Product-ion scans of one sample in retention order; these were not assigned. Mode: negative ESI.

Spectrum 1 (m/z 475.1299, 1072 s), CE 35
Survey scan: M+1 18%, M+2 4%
<pre>
161.999 321
226.049 253
334.866 999
335.734 335
335.772 338
349.297 256
381.054 835
413.235 278
423.337 259
423.441 264
435.705 346
436.117 281
452.917 591
461.192 260
</pre>

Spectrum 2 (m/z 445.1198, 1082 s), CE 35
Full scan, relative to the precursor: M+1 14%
<pre>
135.902 509
135.909 483
160.013 493
161.881 891
189.774 540
189.792 498
190.151 498
193.994 489
194.007 555
242.990 526
408.915 999
441.754 471
441.893 608
442.003 718
</pre>

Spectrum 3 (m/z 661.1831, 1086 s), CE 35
<pre>
198.010 98
471.137 664
480.457 262
502.281 81
502.327 106
503.025 102
513.137 183
526.251 242
567.158 216
585.167 473
628.938 102
629.160 999
643.174 193
657.169 104
</pre>

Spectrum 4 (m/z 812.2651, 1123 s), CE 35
<pre>
290.943 184
293.180 298
334.869 390
358.827 182
381.053 243
387.445 319
425.021 210
467.947 227
502.293 500
552.521 650
552.690 186
650.118 242
714.962 209
736.690 999
</pre>

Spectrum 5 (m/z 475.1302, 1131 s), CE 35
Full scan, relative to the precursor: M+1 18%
<pre>
172.112 480
173.951 401
207.835 473
207.892 487
260.978 587
261.055 475
315.720 404
315.737 551
316.125 447
327.689 420
334.859 861
363.327 813
364.763 442
409.272 999
</pre>

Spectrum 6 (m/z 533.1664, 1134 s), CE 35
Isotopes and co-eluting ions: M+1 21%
<pre>
185.922 37
185.982 33
191.056 999
239.217 31
239.250 30
312.171 41
327.274 33
361.260 36
409.279 113
415.955 31
502.293 115
511.841 30
525.881 34
525.909 37
</pre>

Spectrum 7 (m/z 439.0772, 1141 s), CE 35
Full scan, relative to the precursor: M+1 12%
<pre>
137.063 582
157.816 311
165.042 309
226.193 339
226.245 343
249.822 384
251.152 556
315.734 657
381.057 999
409.255 365
409.282 907
409.316 313
426.352 396
427.767 385
</pre>

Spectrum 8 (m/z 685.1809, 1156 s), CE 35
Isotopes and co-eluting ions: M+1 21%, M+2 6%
<pre>
334.864 161
346.113 92
379.950 104
409.281 190
425.021 128
521.118 255
552.524 230
565.059 92
574.332 124
581.136 173
621.146 79
624.969 80
625.166 212
667.174 999
</pre>

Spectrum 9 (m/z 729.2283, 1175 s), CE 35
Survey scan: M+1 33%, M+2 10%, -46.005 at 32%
<pre>
331.085 305
334.874 427
365.249 364
389.124 326
389.268 248
391.429 279
425.032 438
442.034 736
515.240 331
515.372 257
552.539 999
564.549 248
630.164 259
641.748 269
</pre>

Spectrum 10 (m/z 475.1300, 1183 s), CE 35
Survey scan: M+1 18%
<pre>
128.849 269
147.085 299
169.069 300
229.105 282
229.180 274
229.204 297
337.346 416
373.027 290
381.062 391
394.044 555
394.674 377
409.286 999
449.508 532
465.494 330
</pre>

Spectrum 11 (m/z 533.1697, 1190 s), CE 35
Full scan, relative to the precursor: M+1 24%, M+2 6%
<pre>
162.902 26
191.056 999
256.992 34
277.697 20
314.952 23
315.738 40
334.874 45
409.287 38
424.143 20
425.029 28
466.777 23
491.543 37
</pre>

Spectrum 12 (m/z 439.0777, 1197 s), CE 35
<pre>
138.917 321
152.139 328
156.845 522
165.889 330
167.106 341
171.844 283
183.984 310
216.189 322
216.233 298
238.769 296
238.784 381
355.841 365
381.061 606
409.289 999
</pre>

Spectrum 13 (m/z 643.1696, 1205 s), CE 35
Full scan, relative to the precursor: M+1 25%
<pre>
288.276 41
288.300 47
303.072 257
340.367 49
409.280 109
479.106 301
497.118 133
504.341 55
504.611 42
523.654 44
526.209 92
539.126 394
577.746 47
625.163 999
</pre>

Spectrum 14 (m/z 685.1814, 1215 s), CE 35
<pre>
251.151 181
279.314 109
321.082 159
381.061 279
501.140 111
501.205 98
502.303 376
502.395 132
521.116 204
526.320 113
649.589 105
650.142 104
667.172 999
667.527 97
</pre>

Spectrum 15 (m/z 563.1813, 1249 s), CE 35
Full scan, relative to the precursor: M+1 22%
<pre>
150.041 349
253.859 309
292.731 283
301.681 300
301.721 279
307.262 321
315.731 641
341.663 318
409.276 786
413.014 305
451.948 492
462.540 273
502.298 999
526.162 342
</pre>

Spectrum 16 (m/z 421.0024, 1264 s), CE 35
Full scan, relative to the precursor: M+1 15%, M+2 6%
<pre>
191.020 999
316.983 44
402.982 44
</pre>

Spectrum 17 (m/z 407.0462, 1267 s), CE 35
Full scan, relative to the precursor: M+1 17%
<pre>
122.123 22
191.020 61
192.023 54
232.976 25
232.989 68
233.775 23
233.851 23
274.999 85
279.959 29
302.994 999
306.077 54
381.076 34
388.018 36
388.995 408
</pre>

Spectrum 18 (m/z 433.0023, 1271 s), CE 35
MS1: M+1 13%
<pre>
129.134 117
160.823 98
191.020 999
194.871 110
276.269 190
315.731 94
315.741 112
328.981 156
334.874 217
381.061 240
381.960 124
394.681 117
414.984 255
425.027 140
</pre>

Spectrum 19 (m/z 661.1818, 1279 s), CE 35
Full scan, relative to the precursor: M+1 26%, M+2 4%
<pre>
237.046 98
315.722 218
389.926 94
405.042 119
405.072 119
471.136 999
489.678 122
502.283 194
513.148 225
552.511 191
613.370 92
613.802 121
629.157 992
643.169 290
</pre>

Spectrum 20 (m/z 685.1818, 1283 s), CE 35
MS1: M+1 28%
<pre>
368.659 44
409.295 59
414.921 51
425.028 90
463.009 47
521.116 173
526.286 59
539.120 114
552.537 209
581.138 188
625.165 164
649.821 47
650.555 60
667.175 999
</pre>

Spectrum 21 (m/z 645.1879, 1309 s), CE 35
<pre>
381.065 228
394.671 179
412.665 132
412.700 119
412.781 94
453.125 230
513.150 400
552.537 436
561.915 123
566.951 97
567.154 385
585.169 999
639.167 95
639.974 91
</pre>

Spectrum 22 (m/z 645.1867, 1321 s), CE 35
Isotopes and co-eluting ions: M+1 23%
<pre>
212.191 307
315.724 420
334.857 460
348.675 330
361.730 293
381.044 593
385.390 243
409.272 380
480.443 999
514.858 237
539.752 319
552.511 756
566.293 269
605.195 493
</pre>

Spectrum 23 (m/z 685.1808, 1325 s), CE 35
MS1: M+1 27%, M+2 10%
<pre>
205.135 141
302.235 119
315.711 191
315.733 164
381.056 188
409.254 218
441.982 215
480.429 414
552.508 342
581.130 246
650.029 276
666.961 165
667.176 999
668.173 512
</pre>

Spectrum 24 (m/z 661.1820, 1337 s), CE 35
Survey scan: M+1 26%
<pre>
252.986 113
273.050 121
334.874 262
381.062 194
409.288 362
480.468 520
502.305 254
513.149 446
539.343 127
552.540 284
567.157 231
629.160 999
629.431 123
643.175 328
</pre>

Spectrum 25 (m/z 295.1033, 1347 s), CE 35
<pre>
79.915 352
86.983 320
152.175 349
175.112 358
203.881 459
203.893 425
210.819 384
221.012 389
229.984 567
231.818 645
240.997 313
251.078 999
251.149 432
282.930 305
</pre>

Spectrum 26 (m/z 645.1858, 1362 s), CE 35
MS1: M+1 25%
<pre>
201.860 98
334.865 208
451.041 101
453.128 204
480.268 126
480.465 386
480.544 106
485.897 99
502.303 177
513.149 458
552.547 261
567.155 372
585.169 999
613.957 129
</pre>

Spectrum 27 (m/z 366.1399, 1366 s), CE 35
<pre>
104.965 365
141.951 372
141.973 550
188.803 318
200.222 420
200.242 350
204.106 377
285.808 379
299.750 582
309.093 328
315.741 862
334.875 999
334.952 309
360.881 397
</pre>

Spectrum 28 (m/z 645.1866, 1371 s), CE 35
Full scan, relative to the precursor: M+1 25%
<pre>
165.980 431
167.881 431
169.992 395
193.122 445
257.056 502
315.719 706
334.857 771
381.041 999
386.903 581
480.451 570
502.281 955
516.374 393
581.353 436
587.183 908
</pre>

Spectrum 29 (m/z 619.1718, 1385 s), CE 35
<pre>
162.124 173
193.224 151
221.018 203
231.012 184
315.735 397
409.285 403
429.124 252
457.755 164
480.460 999
539.115 203
539.513 206
540.364 259
552.530 514
581.800 157
</pre>

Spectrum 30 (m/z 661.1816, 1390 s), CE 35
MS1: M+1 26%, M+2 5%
<pre>
181.887 170
381.067 306
409.293 310
426.006 162
460.450 137
471.135 824
502.312 214
513.147 199
552.546 296
567.158 285
585.170 522
585.403 139
629.157 999
643.176 252
</pre>

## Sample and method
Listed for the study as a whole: Petroselinum crispum, blank sample
Mass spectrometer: LTQ-FT (Thermo Fisher Scientific)
Run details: cultivar: Paramount; organism: Petroselinum crispum; tissue: shoot; treatment: greenhouse grown
Project: LC-MS analysis of parsley
Repository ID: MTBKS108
